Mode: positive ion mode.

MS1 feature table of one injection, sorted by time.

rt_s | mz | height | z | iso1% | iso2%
977 | 406.336 | 2.6e1 | - | - | -
977 | 115.966 | 8.1e0 | - | - | -
978 | 687.655 | 1.1e1 | - | - | -
978 | 624.632 | 3.9e1 | - | - | -
978 | 595.600 | 3.7e1 | - | - | -
978 | 103.962 | 3.1e1 | - | - | -
978 | 563.539 | 2.8e1 | - | - | -
978 | 628.603 | 1.8e1 | - | - | -
978 | 157.088 | 1.1e1 | - | - | -
978 | 482.387 | 9.1e0 | - | - | -
979 | 650.661 | 3.9e1 | - | - | -
979 | 124.088 | 8.1e0 | - | - | -
979 | 632.618 | 3.8e1 | - | - | -
979 | 520.492 | 2.7e1 | - | - | -
979 | 570.481 | 1.7e1 | - | - | -
979 | 545.479 | 1.4e1 | - | - | -
979 | 407.341 | 1.4e1 | - | - | -
979 | 365.116 | 9.7e0 | - | - | -
979 | 142.098 | 9.1e0 | - | - | -
980 | 565.535 | 2.8e1 | - | - | -
980 | 523.508 | 1.6e1 | - | - | -
980 | 706.721 | 1.6e1 | - | - | -
980 | 620.618 | 4.4e1 | - | - | -
980 | 660.641 | 3.1e1 | - | - | -
980 | 715.199 | 2.3e1 | - | - | -
981 | 634.618 | 3.9e1 | - | - | -
981 | 525.511 | 2.0e1 | - | - | -
981 | 547.509 | 1.5e1 | - | - | -
981 | 497.487 | 1.3e1 | - | - | -
981 | 495.484 | 1.0e1 | - | - | -
981 | 631.592 | 2.7e1 | - | - | -
981 | 708.695 | 2.3e1 | - | - | -
981 | 110.020 | 2.2e1 | - | - | -
981 | 102.091 | 2.0e1 | - | - | -
981 | 215.131 | 2.0e1 | - | - | -
981 | 149.026 | 1.1e1 | - | - | -
982 | 184.989 | 3.6e1 | - | - | -
982 | 588.534 | 3.1e1 | - | - | -
982 | 165.994 | 6.1e0 | - | - | -
982 | 553.545 | 3.2e1 | - | - | -
982 | 140.996 | 2.1e1 | - | - | -
982 | 561.525 | 2.1e1 | - | - | -
982 | 101.512 | 1.1e1 | - | - | -
983 | 548.517 | 3.6e1 | - | - | -
983 | 554.552 | 3.2e1 | - | - | -
983 | 102.131 | 3.2e1 | - | - | -
983 | 522.501 | 2.9e1 | - | - | -
983 | 243.888 | 2.5e1 | - | - | -
983 | 546.495 | 2.4e1 | - | - | -
983 | 136.024 | 1.6e1 | - | - | -
983 | 624.190 | 1.4e1 | - | - | -
983 | 716.679 | 1.4e1 | - | - | -
983 | 500.525 | 1.3e1 | - | - | -
983 | 682.614 | 1.2e1 | - | - | -
983 | 618.598 | 4.1e1 | - | - | -
983 | 143.962 | 3.5e1 | - | - | -
983 | 609.604 | 2.6e1 | - | - | -
983 | 453.795 | 1.9e1 | - | - | -
983 | 105.956 | 1.8e1 | - | - | -
983 | 927.245 | 1.6e1 | - | - | -
983 | 542.473 | 1.3e1 | - | - | -
984 | 634.631 | 4.4e1 | - | - | -
984 | 574.533 | 3.6e1 | - | - | -
984 | 648.636 | 3.3e1 | - | - | -
984 | 675.660 | 1.9e1 | - | - | -
984 | 142.095 | 1.4e1 | - | - | -
984 | 149.030 | 1.3e1 | - | - | -
984 | 145.958 | 1.2e1 | - | - | -
984 | 142.991 | 1.0e1 | - | - | -
984 | 274.173 | 7.1e0 | - | - | -
984 | 832.653 | 6.1e0 | - | - | -
984 | 406.341 | 2.2e1 | - | - | -
984 | 692.692 | 1.4e1 | - | - | -
985 | 636.637 | 4.4e1 | - | - | -
985 | 536.515 | 3.7e1 | 1 | 52 | -
985 | 610.618 | 3.7e1 | - | - | -
985 | 728.732 | 9.8e0 | - | - | -
985 | 735.747 | 6.1e0 | - | - | -
985 | 722.369 | 5.6e0 | - | - | -
985 | 141.963 | 4.3e1 | - | - | -
985 | 336.327 | 2.0e1 | - | - | -
985 | 561.508 | 1.9e1 | - | - | -
985 | 523.498 | 1.6e1 | - | - | -
986 | 632.609 | 3.8e1 | - | - | -
986 | 662.661 | 3.5e1 | - | - | -
986 | 624.198 | 3.1e1 | 1 | 45 | -
986 | 100.509 | 2.9e1 | - | - | -
986 | 567.571 | 2.6e1 | - | - | -
986 | 136.025 | 1.0e1 | - | - | -
986 | 563.532 | 2.4e1 | - | - | -
986 | 658.625 | 2.3e1 | - | - | -
986 | 748.721 | 7.6e0 | - | - | -
986 | 115.967 | 7.1e0 | - | - | -
987 | 616.577 | 3.3e1 | - | - | -
987 | 605.584 | 2.6e1 | - | - | -
987 | 630.596 | 2.4e1 | - | - | -
987 | 533.474 | 1.8e1 | - | - | -
987 | 518.469 | 1.6e1 | - | - | -
987 | 730.722 | 1.5e1 | - | - | -
987 | 689.689 | 1.4e1 | - | - | -
987 | 391.298 | 1.4e1 | - | - | -
987 | 113.972 | 7.1e0 | - | - | -
987 | 603.572 | 1.9e1 | - | - | -
987 | 480.469 | 1.3e1 | - | - | -
987 | 721.679 | 1.3e1 | - | - | -
987 | 129.998 | 1.2e1 | - | - | -
987 | 315.181 | 9.1e0 | - | - | -
987 | 736.662 | 6.1e0 | - | - | -
988 | 700.677 | 1.8e1 | - | - | -
988 | 749.531 | 1.4e1 | - | - | -
988 | 582.598 | 4.6e1 | - | - | -
988 | 576.543 | 3.9e1 | - | - | -
988 | 524.529 | 2.9e1 | - | - | -
988 | 143.967 | 2.3e1 | - | - | -
988 | 652.675 | 2.0e1 | - | - | -
988 | 147.937 | 1.1e1 | - | - | -
988 | 142.101 | 8.6e0 | - | - | -
989 | 590.559 | 3.8e1 | - | - | -
989 | 660.631 | 3.0e1 | - | - | -
989 | 663.654 | 2.6e1 | - | - | -
989 | 507.469 | 1.3e1 | - | - | -
989 | 478.434 | 6.1e0 | - | - | -
989 | 578.572 | 4.2e1 | - | - | -
989 | 595.614 | 2.9e1 | - | - | -
989 | 591.562 | 2.6e1 | - | - | -
989 | 637.631 | 2.5e1 | - | - | -
989 | 188.974 | 8.1e0 | - | - | -
990 | 554.568 | 3.9e1 | - | - | -
990 | 139.992 | 2.9e1 | - | - | -
990 | 579.567 | 2.7e1 | - | - | -
990 | 612.634 | 1.7e1 | - | - | -
990 | 705.521 | 1.4e1 | - | - | -
990 | 529.450 | 1.4e1 | - | - | -
990 | 615.158 | 8.1e0 | - | - | -
990 | 182.196 | 3.1e1 | - | - | -
990 | 676.662 | 2.5e1 | - | - | -
990 | 635.636 | 2.4e1 | - | - | -
990 | 559.503 | 1.6e1 | - | - | -
990 | 541.563 | 9.1e0 | - | - | -
991 | 566.556 | 4.5e1 | - | - | -
991 | 524.519 | 3.6e1 | 1 | 47 | -
991 | 170.099 | 1.9e1 | - | - | -
991 | 526.531 | 2.9e1 | - | - | -
991 | 715.193 | 1.7e1 | - | - | -
992 | 564.547 | 4.2e1 | - | - | -
992 | 565.543 | 2.6e1 | - | - | -
992 | 140.997 | 2.3e1 | - | - | -
992 | 674.652 | 1.9e1 | - | - | -
992 | 585.504 | 1.3e1 | - | - | -
992 | 538.532 | 4.5e1 | - | - | -
992 | 607.589 | 3.2e1 | - | - | -
992 | 540.536 | 3.1e1 | - | - | -
992 | 217.115 | 2.0e1 | - | - | -
992 | 171.154 | 1.6e1 | - | - | -
992 | 544.463 | 8.1e0 | - | - | -
992 | 112.523 | 5.1e0 | - | - | -
993 | 622.632 | 3.9e1 | - | - | -
993 | 582.586 | 3.8e1 | 1 | 61 | -
993 | 406.340 | 1.9e1 | - | - | -
993 | 685.645 | 1.5e1 | - | - | -
993 | 508.495 | 1.6e1 | - | - | -
993 | 667.675 | 8.7e0 | - | - | -
994 | 594.608 | 4.3e1 | - | - | -
994 | 676.669 | 4.2e1 | - | - | -
994 | 636.649 | 3.5e1 | - | - | -
994 | 523.501 | 2.6e1 | - | - | -
994 | 564.557 | 4.5e1 | - | - | -
994 | 146.987 | 4.3e1 | - | - | -
994 | 635.613 | 3.1e1 | - | - | -
994 | 536.514 | 2.7e1 | - | - | -
994 | 651.658 | 2.3e1 | - | - | -
994 | 102.080 | 2.3e1 | - | - | -
994 | 217.111 | 2.0e1 | - | - | -
994 | 534.508 | 2.0e1 | - | - | -
995 | 588.555 | 3.0e1 | - | - | -
995 | 660.657 | 2.7e1 | - | - | -
995 | 678.690 | 2.4e1 | - | - | -
995 | 720.730 | 1.3e1 | - | - | -
995 | 105.960 | 1.3e1 | - | - | -
995 | 708.721 | 1.1e1 | - | - | -
995 | 486.501 | 1.0e1 | - | - | -
995 | 552.552 | 4.1e1 | - | - | -
995 | 581.577 | 3.6e1 | - | - | -
995 | 524.511 | 3.5e1 | - | - | -
995 | 551.517 | 2.5e1 | - | - | -
995 | 498.505 | 1.6e1 | - | - | -
995 | 558.490 | 1.4e1 | - | - | -
995 | 593.442 | 8.1e0 | - | - | -
996 | 622.629 | 4.5e1 | - | - | -
996 | 102.133 | 4.4e1 | - | - | -
996 | 338.348 | 4.1e1 | - | - | -
996 | 576.548 | 3.6e1 | - | - | -
996 | 732.711 | 1.2e1 | - | - | -
996 | 716.709 | 1.1e1 | - | - | -
996 | 669.584 | 9.1e0 | - | - | -
996 | 650.658 | 3.5e1 | - | - | -
996 | 102.088 | 1.8e1 | - | - | -
996 | 693.707 | 9.8e0 | - | - | -
997 | 535.495 | 1.9e1 | - | - | -
997 | 496.493 | 1.9e1 | - | - | -
